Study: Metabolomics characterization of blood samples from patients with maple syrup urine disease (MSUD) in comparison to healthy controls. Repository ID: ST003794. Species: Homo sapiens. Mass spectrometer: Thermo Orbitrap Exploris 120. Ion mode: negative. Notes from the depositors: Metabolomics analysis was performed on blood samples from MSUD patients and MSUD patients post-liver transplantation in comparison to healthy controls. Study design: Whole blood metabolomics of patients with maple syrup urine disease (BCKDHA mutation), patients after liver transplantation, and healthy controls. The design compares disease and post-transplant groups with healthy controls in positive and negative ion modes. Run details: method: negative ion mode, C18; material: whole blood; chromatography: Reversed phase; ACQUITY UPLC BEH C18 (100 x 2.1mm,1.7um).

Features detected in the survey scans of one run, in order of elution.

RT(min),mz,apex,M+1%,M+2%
7.30,269.8091,5.7e5,-,-
7.30,182.8338,5.4e5,-,-
7.30,341.7441,4.9e5,-,-
7.30,593.5462,4.1e5,-,-
7.30,428.7187,4.1e5,-,-
7.30,374.6808,4.0e5,-,-
7.30,271.8063,3.1e5,-,-
7.30,484.6797,2.8e5,-,-
7.31,820.5621,2.8e6,58,-
7.31,137.9170,2.7e6,-,-
7.31,136.8765,8.9e5,-,-
7.31,124.9233,8.3e5,-,-
7.31,220.8981,5.3e5,-,-
7.31,82.9851,3.6e5,-,-
7.31,306.9389,2.8e6,-,-
7.31,279.9201,2.6e6,-,-
7.31,281.9173,1.8e6,-,-
7.31,847.5812,9.9e5,74,-
7.31,164.9631,7.8e5,-,-
7.31,107.9928,6.6e5,-,-
7.32,298.9074,2.9e6,-,-
7.32,175.9679,2.8e6,-,-
7.32,233.9271,1.6e6,-,-
7.32,199.8555,1.5e6,-,-
7.32,245.7521,1.5e6,-,-
7.32,235.9241,1.0e6,-,-
7.32,212.9431,9.7e5,-,-
7.32,222.8294,8.9e5,-,-
7.33,163.9554,2.6e6,-,-
7.33,199.7529,1.8e6,-,-
7.33,318.7041,1.5e6,-,-
7.33,319.8175,1.5e6,-,-
7.33,314.7101,1.3e6,-,-
7.33,169.9338,1.2e6,-,-
7.33,222.8819,8.5e5,-,-
7.34,151.8732,3.0e6,-,-
7.34,213.9504,2.7e6,-,-
7.34,330.8903,2.6e6,-,-
7.34,316.7070,2.4e6,-,-
7.34,170.8472,2.0e6,-,-
7.34,352.8091,1.7e6,-,-
7.34,178.8333,1.6e6,-,-
7.34,469.7621,1.6e6,-,-
7.34,794.5458,1.5e6,-,-
7.34,166.8323,1.5e6,-,-
7.34,177.8361,1.4e6,-,-
7.34,184.8676,1.1e6,-,-
7.34,179.9912,1.1e6,-,-
7.34,341.8108,1.0e6,-,-
7.35,302.8281,2.5e6,-,-
7.35,300.8308,2.2e6,-,-
7.35,401.7884,2.1e6,-,-
7.35,184.9738,1.7e6,-,-
7.35,396.7506,1.3e6,-,-
7.35,312.8571,1.1e6,-,-
7.35,309.8632,1.1e6,-,-
7.35,399.7911,3.9e6,-,-
7.35,94.9300,3.8e6,-,-
7.35,255.8365,3.6e6,-,-
7.35,158.8460,3.3e6,-,-
7.35,354.8063,2.9e6,-,-
7.35,208.9050,2.8e6,-,-
7.35,355.7823,2.7e6,-,-
7.35,199.8600,2.6e6,-,-
7.35,183.9266,2.4e6,-,-
7.35,397.7940,2.1e6,-,-
7.35,297.7781,2.0e6,-,-
7.35,376.6931,1.5e6,-,-
7.35,216.8742,1.5e6,-,-
7.35,258.8334,1.0e6,-,-
7.35,230.8746,1.0e6,-,-
7.35,400.7447,9.3e5,-,-
7.35,256.8359,9.2e5,-,-
7.35,305.8097,8.5e5,-,-
7.36,292.7994,3.2e6,29,-
7.36,208.8427,2.0e6,-,-
7.36,156.9665,2.0e6,-,-
7.36,266.7643,2.0e6,-,-
7.36,184.8806,1.9e6,-,-
7.36,203.8553,1.5e6,-,-
7.36,296.7932,1.4e6,-,-
7.36,140.9488,1.3e6,-,-
7.36,353.7848,1.2e6,-,-
7.36,212.8530,6.7e5,-,-
7.37,344.7569,3.2e6,-,-
7.37,96.9272,3.0e6,-,-
7.37,328.7879,2.9e6,-,-
7.37,388.7190,2.7e6,-,-
7.37,407.7178,2.5e6,-,-
7.37,357.7793,2.4e6,-,-
7.37,330.7852,2.0e6,-,-
7.37,339.8133,1.9e6,-,-
7.37,504.6347,1.8e6,-,-
7.37,130.9172,1.8e6,-,-
7.37,414.7486,1.7e6,-,-
7.37,304.8252,1.7e6,-,-
7.37,280.7878,1.6e6,-,-
7.37,337.7960,1.6e6,-,-
7.37,140.8862,1.6e6,-,-
7.37,494.6056,1.2e6,-,-
